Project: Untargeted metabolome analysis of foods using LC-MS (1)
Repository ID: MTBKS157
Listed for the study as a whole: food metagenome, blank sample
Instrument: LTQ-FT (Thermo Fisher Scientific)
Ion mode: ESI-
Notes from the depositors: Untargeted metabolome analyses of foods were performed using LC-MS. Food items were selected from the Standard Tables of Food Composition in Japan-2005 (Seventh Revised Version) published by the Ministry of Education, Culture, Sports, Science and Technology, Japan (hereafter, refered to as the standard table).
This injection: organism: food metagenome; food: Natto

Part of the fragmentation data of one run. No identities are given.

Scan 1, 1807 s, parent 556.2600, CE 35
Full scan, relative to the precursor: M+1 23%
```
409.367 -> I=28
427.337 -> I=33
520.285 -> I=9
538.273 -> I=100
```

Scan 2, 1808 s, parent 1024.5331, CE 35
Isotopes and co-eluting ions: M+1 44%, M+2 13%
```
607.547 -> I=8
651.371 -> I=3
962.641 -> I=14
980.525 -> I=6
988.511 -> I=7
1006.481 -> I=100
```

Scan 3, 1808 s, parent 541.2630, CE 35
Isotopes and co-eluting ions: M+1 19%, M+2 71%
```
203.097 -> I=5
223.144 -> I=4
265.117 -> I=100
412.335 -> I=8
413.312 -> I=31
414.369 -> I=8
427.335 -> I=6
428.387 -> I=15
480.288 -> I=4
481.400 -> I=10
498.397 -> I=14
499.341 -> I=11
508.334 -> I=3
513.426 -> I=12
524.314 -> I=28
525.324 -> I=97
533.674 -> I=4
```

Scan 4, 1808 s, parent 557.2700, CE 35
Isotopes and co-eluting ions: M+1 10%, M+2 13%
```
372.266 -> I=3
409.284 -> I=33
410.283 -> I=7
427.322 -> I=34
428.355 -> I=12
513.312 -> I=3
520.245 -> I=9
521.340 -> I=4
538.340 -> I=100
539.316 -> I=40
```

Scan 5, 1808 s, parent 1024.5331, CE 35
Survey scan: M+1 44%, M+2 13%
```
607.474 -> I=6
608.495 -> I=5
962.403 -> I=3
963.553 -> I=10
981.584 -> I=4
989.498 -> I=6
1006.452 -> I=25
1007.560 -> I=100
```

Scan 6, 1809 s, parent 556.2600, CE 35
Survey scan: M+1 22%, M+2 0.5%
```
298.310 -> I=3
372.311 -> I=3
409.273 -> I=31
427.391 -> I=34
476.347 -> I=3
520.221 -> I=13
537.391 -> I=10
538.322 -> I=100
```

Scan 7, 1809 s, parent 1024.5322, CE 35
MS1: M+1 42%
```
607.437 -> I=5
608.604 -> I=5
945.388 -> I=3
962.558 -> I=5
963.483 -> I=13
980.571 -> I=4
981.637 -> I=6
989.442 -> I=6
1006.679 -> I=39
1007.549 -> I=100
```

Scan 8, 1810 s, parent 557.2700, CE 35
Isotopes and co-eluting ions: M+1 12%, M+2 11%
```
372.254 -> I=3
409.285 -> I=28
410.251 -> I=6
427.297 -> I=29
428.417 -> I=10
513.550 -> I=3
520.221 -> I=9
521.221 -> I=4
538.295 -> I=100
539.403 -> I=29
```

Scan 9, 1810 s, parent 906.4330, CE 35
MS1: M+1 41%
```
713.400 -> I=13
714.407 -> I=9
757.488 -> I=8
758.382 -> I=9
775.508 -> I=4
776.549 -> I=4
789.427 -> I=3
801.468 -> I=3
802.477 -> I=3
818.484 -> I=11
819.453 -> I=21
820.430 -> I=7
832.417 -> I=7
833.430 -> I=9
844.526 -> I=6
845.471 -> I=5
862.477 -> I=85
863.426 -> I=100
876.465 -> I=7
877.522 -> I=10
888.446 -> I=8
889.513 -> I=13
```

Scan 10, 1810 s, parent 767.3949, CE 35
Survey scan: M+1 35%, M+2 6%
```
423.378 -> I=11
424.442 -> I=11
490.400 -> I=8
533.329 -> I=7
534.350 -> I=19
552.462 -> I=14
608.504 -> I=16
609.444 -> I=23
652.504 -> I=12
653.446 -> I=59
654.585 -> I=11
680.381 -> I=7
681.453 -> I=37
682.515 -> I=6
706.419 -> I=35
707.446 -> I=8
720.343 -> I=7
724.480 -> I=21
725.536 -> I=7
738.512 -> I=7
750.400 -> I=100
751.407 -> I=34
```

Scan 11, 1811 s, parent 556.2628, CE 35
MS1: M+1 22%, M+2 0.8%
```
372.276 -> I=3
409.317 -> I=33
427.249 -> I=36
520.250 -> I=14
537.438 -> I=14
538.337 -> I=100
```

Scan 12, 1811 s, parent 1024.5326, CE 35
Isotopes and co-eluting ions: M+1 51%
```
607.451 -> I=5
608.526 -> I=5
962.467 -> I=5
963.560 -> I=13
981.646 -> I=4
989.611 -> I=5
1006.549 -> I=32
1007.522 -> I=100
```

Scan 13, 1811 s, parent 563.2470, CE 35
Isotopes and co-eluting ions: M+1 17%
```
391.302 -> I=3
462.395 -> I=12
519.284 -> I=100
544.326 -> I=5
545.383 -> I=6
```

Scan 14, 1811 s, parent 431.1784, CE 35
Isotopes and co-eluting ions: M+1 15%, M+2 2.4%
```
282.227 -> I=3
300.106 -> I=6
343.269 -> I=5
387.247 -> I=5
395.181 -> I=8
396.295 -> I=5
400.276 -> I=12
413.208 -> I=100
```

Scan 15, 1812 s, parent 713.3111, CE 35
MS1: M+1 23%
```
339.064 -> I=4
355.145 -> I=3
453.311 -> I=16
471.416 -> I=11
566.370 -> I=19
584.443 -> I=6
668.527 -> I=3
694.728 -> I=29
695.402 -> I=100
```

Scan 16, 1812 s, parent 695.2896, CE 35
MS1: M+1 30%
```
677.394 -> I=100
678.309 -> I=29
```

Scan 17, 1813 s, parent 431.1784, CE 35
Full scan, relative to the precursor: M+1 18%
```
282.134 -> I=3
300.065 -> I=7
387.237 -> I=4
395.224 -> I=8
396.204 -> I=3
400.193 -> I=5
413.240 -> I=100
```

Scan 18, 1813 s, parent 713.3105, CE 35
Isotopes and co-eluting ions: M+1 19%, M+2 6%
```
339.205 -> I=3
355.238 -> I=3
453.283 -> I=11
471.277 -> I=13
566.263 -> I=20
584.237 -> I=9
694.559 -> I=18
695.383 -> I=100
```

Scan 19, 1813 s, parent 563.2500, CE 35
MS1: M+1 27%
```
391.243 -> I=3
462.375 -> I=13
519.329 -> I=100
544.325 -> I=4
545.274 -> I=7
```

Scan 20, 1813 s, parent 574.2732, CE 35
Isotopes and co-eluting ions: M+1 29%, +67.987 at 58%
```
339.340 -> I=6
441.368 -> I=13
512.415 -> I=3
529.323 -> I=4
530.343 -> I=7
555.331 -> I=29
556.307 -> I=100
```

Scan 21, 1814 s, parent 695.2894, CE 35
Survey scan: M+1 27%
```
677.325 -> I=100
```

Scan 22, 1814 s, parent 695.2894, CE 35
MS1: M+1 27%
```
677.383 -> I=100
678.333 -> I=28
```

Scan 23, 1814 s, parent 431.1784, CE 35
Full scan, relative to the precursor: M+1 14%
```
282.141 -> I=6
300.081 -> I=8
387.406 -> I=5
395.210 -> I=6
396.281 -> I=3
400.306 -> I=6
413.181 -> I=100
```

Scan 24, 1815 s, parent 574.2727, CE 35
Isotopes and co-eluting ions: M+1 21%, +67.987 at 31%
```
339.269 -> I=7
441.291 -> I=14
512.367 -> I=3
529.282 -> I=4
530.351 -> I=6
555.496 -> I=37
556.369 -> I=100
```

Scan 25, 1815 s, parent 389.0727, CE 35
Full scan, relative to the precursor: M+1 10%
```
127.972 -> I=10
128.976 -> I=9
146.898 -> I=8
172.927 -> I=5
190.984 -> I=100
197.140 -> I=4
209.008 -> I=5
239.085 -> I=3
241.125 -> I=97
242.153 -> I=12
257.109 -> I=7
258.032 -> I=3
326.310 -> I=4
343.331 -> I=5
344.337 -> I=19
345.318 -> I=17
352.255 -> I=19
358.338 -> I=11
370.198 -> I=53
371.210 -> I=51
```

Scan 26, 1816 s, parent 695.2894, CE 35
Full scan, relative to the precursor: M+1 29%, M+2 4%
```
677.318 -> I=100
```

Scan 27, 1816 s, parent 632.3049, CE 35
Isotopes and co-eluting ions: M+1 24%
```
206.139 -> I=10
210.163 -> I=6
224.175 -> I=15
242.133 -> I=100
275.187 -> I=6
278.137 -> I=4
292.238 -> I=48
321.241 -> I=5
339.280 -> I=14
389.165 -> I=20
486.284 -> I=5
571.383 -> I=4
587.380 -> I=4
588.271 -> I=6
596.313 -> I=8
597.377 -> I=4
613.351 -> I=28
614.380 -> I=57
615.321 -> I=8
```

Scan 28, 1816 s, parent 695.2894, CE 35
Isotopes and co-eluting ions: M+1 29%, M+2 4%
```
677.371 -> I=100
678.339 -> I=31
```

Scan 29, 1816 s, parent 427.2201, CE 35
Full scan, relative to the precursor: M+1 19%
```
127.999 -> I=29
243.211 -> I=6
280.135 -> I=4
298.294 -> I=38
365.309 -> I=15
383.378 -> I=11
409.231 -> I=100
```

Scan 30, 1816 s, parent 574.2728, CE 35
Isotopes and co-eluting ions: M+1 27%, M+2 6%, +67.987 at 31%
```
339.279 -> I=6
440.396 -> I=4
441.292 -> I=14
512.299 -> I=3
529.386 -> I=4
530.433 -> I=5
538.313 -> I=4
555.490 -> I=38
556.348 -> I=100
```

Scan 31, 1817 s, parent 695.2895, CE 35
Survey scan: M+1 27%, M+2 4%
```
677.323 -> I=100
```

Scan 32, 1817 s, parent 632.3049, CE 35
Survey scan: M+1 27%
```
206.064 -> I=10
210.120 -> I=7
224.163 -> I=18
242.122 -> I=100
275.147 -> I=6
278.072 -> I=5
292.193 -> I=51
321.206 -> I=7
339.151 -> I=16
389.229 -> I=23
486.118 -> I=5
571.468 -> I=5
587.359 -> I=4
588.373 -> I=4
596.330 -> I=9
597.183 -> I=3
613.343 -> I=25
614.349 -> I=45
615.428 -> I=7
```

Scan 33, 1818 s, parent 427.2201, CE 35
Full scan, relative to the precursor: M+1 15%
```
127.979 -> I=32
243.194 -> I=6
280.198 -> I=4
298.234 -> I=41
365.429 -> I=11
383.393 -> I=11
409.251 -> I=100
```

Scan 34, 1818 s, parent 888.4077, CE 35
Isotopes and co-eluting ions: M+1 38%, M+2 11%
```
869.702 -> I=21
870.452 -> I=100
```

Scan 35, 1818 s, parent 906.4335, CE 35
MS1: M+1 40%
```
713.412 -> I=12
714.420 -> I=12
757.482 -> I=9
758.449 -> I=7
775.463 -> I=4
776.558 -> I=5
801.439 -> I=3
802.554 -> I=3
818.423 -> I=8
819.467 -> I=20
820.448 -> I=7
832.378 -> I=5
833.540 -> I=8
844.399 -> I=5
845.406 -> I=7
862.456 -> I=76
863.455 -> I=100
876.509 -> I=7
877.563 -> I=9
888.499 -> I=10
889.534 -> I=13
```

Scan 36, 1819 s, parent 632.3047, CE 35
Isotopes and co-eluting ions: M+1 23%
```
206.042 -> I=12
210.155 -> I=7
224.168 -> I=13
242.115 -> I=100
275.135 -> I=8
278.262 -> I=4
292.169 -> I=47
321.184 -> I=5
339.128 -> I=15
389.198 -> I=22
486.191 -> I=5
588.398 -> I=4
596.307 -> I=11
613.366 -> I=17
614.359 -> I=43
615.366 -> I=4
```

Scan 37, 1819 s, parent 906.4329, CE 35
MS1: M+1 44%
```
713.471 -> I=15
757.428 -> I=7
775.629 -> I=4
801.338 -> I=4
818.395 -> I=13
819.507 -> I=7
832.500 -> I=10
844.422 -> I=5
862.438 -> I=100
876.543 -> I=8
887.671 -> I=3
888.445 -> I=14
```

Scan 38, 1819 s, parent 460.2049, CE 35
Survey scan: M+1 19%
```
281.171 -> I=5
415.309 -> I=9
442.159 -> I=100
```

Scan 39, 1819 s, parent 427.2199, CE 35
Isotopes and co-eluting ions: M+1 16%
```
127.952 -> I=29
243.113 -> I=5
280.276 -> I=4
298.203 -> I=39
365.252 -> I=16
383.315 -> I=12
397.291 -> I=4
409.263 -> I=100
```

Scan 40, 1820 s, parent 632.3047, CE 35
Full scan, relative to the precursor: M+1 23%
```
206.055 -> I=8
210.094 -> I=6
224.164 -> I=15
242.121 -> I=100
243.191 -> I=11
275.156 -> I=7
278.141 -> I=5
292.238 -> I=42
293.238 -> I=7
321.210 -> I=5
339.155 -> I=13
389.191 -> I=22
390.166 -> I=5
486.355 -> I=3
588.432 -> I=3
589.396 -> I=5
614.367 -> I=28
615.333 -> I=23
```

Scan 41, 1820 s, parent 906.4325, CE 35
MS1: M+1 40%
```
713.417 -> I=11
757.431 -> I=6
775.397 -> I=5
818.455 -> I=13
819.559 -> I=5
832.520 -> I=8
844.504 -> I=5
862.414 -> I=100
876.457 -> I=8
888.468 -> I=13
```

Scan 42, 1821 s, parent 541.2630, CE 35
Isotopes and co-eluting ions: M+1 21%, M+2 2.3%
```
184.058 -> I=6
340.336 -> I=3
370.309 -> I=7
412.426 -> I=100
497.370 -> I=9
511.424 -> I=3
523.286 -> I=48
524.374 -> I=14
```

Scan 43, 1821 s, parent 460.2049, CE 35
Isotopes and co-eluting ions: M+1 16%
```
281.231 -> I=4
415.351 -> I=7
441.426 -> I=8
442.225 -> I=100
```

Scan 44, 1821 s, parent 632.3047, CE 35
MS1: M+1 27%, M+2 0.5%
```
206.098 -> I=8
210.166 -> I=6
224.110 -> I=15
242.109 -> I=100
243.141 -> I=11
275.137 -> I=5
278.165 -> I=4
292.189 -> I=41
293.239 -> I=7
321.115 -> I=4
339.166 -> I=14
389.248 -> I=24
390.318 -> I=3
486.455 -> I=4
589.446 -> I=4
596.344 -> I=4
614.391 -> I=33
615.358 -> I=22
```

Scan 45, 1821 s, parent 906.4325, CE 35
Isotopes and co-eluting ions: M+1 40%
```
713.506 -> I=12
714.538 -> I=8
745.460 -> I=4
757.449 -> I=10
758.368 -> I=6
775.462 -> I=5
776.597 -> I=3
801.457 -> I=4
818.446 -> I=11
819.470 -> I=16
820.469 -> I=5
832.444 -> I=8
833.433 -> I=7
844.460 -> I=5
845.441 -> I=4
862.474 -> I=100
863.451 -> I=80
876.465 -> I=8
877.426 -> I=6
888.485 -> I=12
889.450 -> I=9
```

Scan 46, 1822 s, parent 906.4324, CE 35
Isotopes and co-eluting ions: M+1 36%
```
713.395 -> I=13
757.510 -> I=7
775.578 -> I=4
801.449 -> I=3
818.450 -> I=14
819.520 -> I=7
832.449 -> I=8
844.519 -> I=6
862.418 -> I=100
876.422 -> I=8
888.497 -> I=12
```

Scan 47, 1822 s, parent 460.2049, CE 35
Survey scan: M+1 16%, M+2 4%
```
281.233 -> I=4
415.364 -> I=4
442.209 -> I=100
```

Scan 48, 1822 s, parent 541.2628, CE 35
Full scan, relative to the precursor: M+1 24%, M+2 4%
```
184.098 -> I=5
340.374 -> I=5
370.200 -> I=10
395.337 -> I=5
412.243 -> I=100
497.289 -> I=11
522.175 -> I=4
523.322 -> I=50
524.389 -> I=16
```

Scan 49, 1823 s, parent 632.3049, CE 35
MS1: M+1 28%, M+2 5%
```
206.164 -> I=10
210.113 -> I=7
224.112 -> I=16
242.091 -> I=100
243.083 -> I=15
275.161 -> I=6
278.170 -> I=4
292.195 -> I=39
293.188 -> I=11
321.309 -> I=5
338.690 -> I=4
339.309 -> I=14
340.249 -> I=4
389.149 -> I=19
390.234 -> I=7
486.157 -> I=5
571.452 -> I=4
589.426 -> I=8
597.159 -> I=4
614.335 -> I=31
615.327 -> I=42
623.880 -> I=5
```

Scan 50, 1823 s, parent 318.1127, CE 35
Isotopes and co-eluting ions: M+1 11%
```
127.035 -> I=27
128.031 -> I=3
145.093 -> I=24
172.037 -> I=36
226.262 -> I=3
241.151 -> I=16
258.154 -> I=9
274.227 -> I=13
282.226 -> I=3
288.299 -> I=14
299.318 -> I=11
300.227 -> I=100
```

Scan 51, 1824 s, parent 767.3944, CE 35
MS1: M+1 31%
```
423.455 -> I=24
450.444 -> I=8
489.470 -> I=11
490.432 -> I=6
505.433 -> I=9
533.399 -> I=33
551.427 -> I=34
558.381 -> I=4
590.480 -> I=8
602.413 -> I=12
607.606 -> I=10
608.601 -> I=18
651.785 -> I=3
652.560 -> I=31
680.487 -> I=58
705.403 -> I=61
719.454 -> I=8
723.371 -> I=16
737.398 -> I=11
749.407 -> I=100
```

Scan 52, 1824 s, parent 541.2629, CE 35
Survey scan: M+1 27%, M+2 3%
```
184.067 -> I=4
243.222 -> I=3
340.360 -> I=5
370.313 -> I=6
412.336 -> I=100
497.392 -> I=9
523.259 -> I=58
524.411 -> I=17
```

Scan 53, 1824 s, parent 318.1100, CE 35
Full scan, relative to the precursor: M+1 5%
```
109.050 -> I=3
127.055 -> I=28
145.026 -> I=24
172.011 -> I=38
226.136 -> I=3
241.119 -> I=12
256.049 -> I=4
258.282 -> I=4
274.241 -> I=15
288.245 -> I=14
299.330 -> I=9
300.148 -> I=100
```

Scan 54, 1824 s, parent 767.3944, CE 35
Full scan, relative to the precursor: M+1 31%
```
423.423 -> I=10
424.413 -> I=15
490.462 -> I=10
533.395 -> I=10
534.376 -> I=24
552.418 -> I=19
608.516 -> I=9
609.481 -> I=16
652.783 -> I=11
653.492 -> I=33
654.546 -> I=10
680.669 -> I=11
681.463 -> I=36
682.483 -> I=14
706.421 -> I=35
707.537 -> I=18
724.442 -> I=15
725.461 -> I=14
738.406 -> I=13
739.469 -> I=11
750.404 -> I=100
751.412 -> I=51
```

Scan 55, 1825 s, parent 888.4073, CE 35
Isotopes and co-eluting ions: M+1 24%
```
756.381 -> I=5
869.396 -> I=36
870.500 -> I=100
```

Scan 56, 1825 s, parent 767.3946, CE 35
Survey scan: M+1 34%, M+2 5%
```
422.397 -> I=6
423.327 -> I=25
450.369 -> I=11
489.400 -> I=14
490.448 -> I=5
505.465 -> I=11
533.335 -> I=36
551.501 -> I=32
558.474 -> I=5
590.362 -> I=8
602.517 -> I=9
607.515 -> I=6
608.572 -> I=9
652.490 -> I=26
680.520 -> I=62
705.439 -> I=58
719.449 -> I=12
723.572 -> I=11
737.395 -> I=12
748.417 -> I=7
749.395 -> I=100
750.618 -> I=4
```

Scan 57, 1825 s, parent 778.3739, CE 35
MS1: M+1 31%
```
585.371 -> I=19
628.618 -> I=4
629.353 -> I=10
647.413 -> I=6
660.501 -> I=4
673.518 -> I=7
690.421 -> I=11
691.514 -> I=14
704.396 -> I=16
716.377 -> I=6
734.382 -> I=100
748.434 -> I=19
760.451 -> I=17
```

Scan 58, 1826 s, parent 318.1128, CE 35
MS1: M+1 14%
```
108.874 -> I=4
126.949 -> I=24
145.009 -> I=20
171.974 -> I=37
241.168 -> I=16
258.204 -> I=5
274.082 -> I=15
282.091 -> I=3
288.262 -> I=23
300.035 -> I=100
```

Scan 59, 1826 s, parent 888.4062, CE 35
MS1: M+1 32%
```
512.266 -> I=3
869.584 -> I=39
870.449 -> I=100
```

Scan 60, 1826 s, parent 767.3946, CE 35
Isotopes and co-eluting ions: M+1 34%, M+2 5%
```
423.425 -> I=9
424.383 -> I=15
451.538 -> I=6
490.524 -> I=11
533.278 -> I=6
534.325 -> I=20
552.439 -> I=16
603.357 -> I=8
608.460 -> I=7
609.642 -> I=12
653.453 -> I=26
680.473 -> I=8
681.466 -> I=39
682.551 -> I=13
706.424 -> I=37
707.542 -> I=13
720.368 -> I=6
724.542 -> I=11
738.428 -> I=10
739.423 -> I=9
750.412 -> I=100
751.428 -> I=34
```
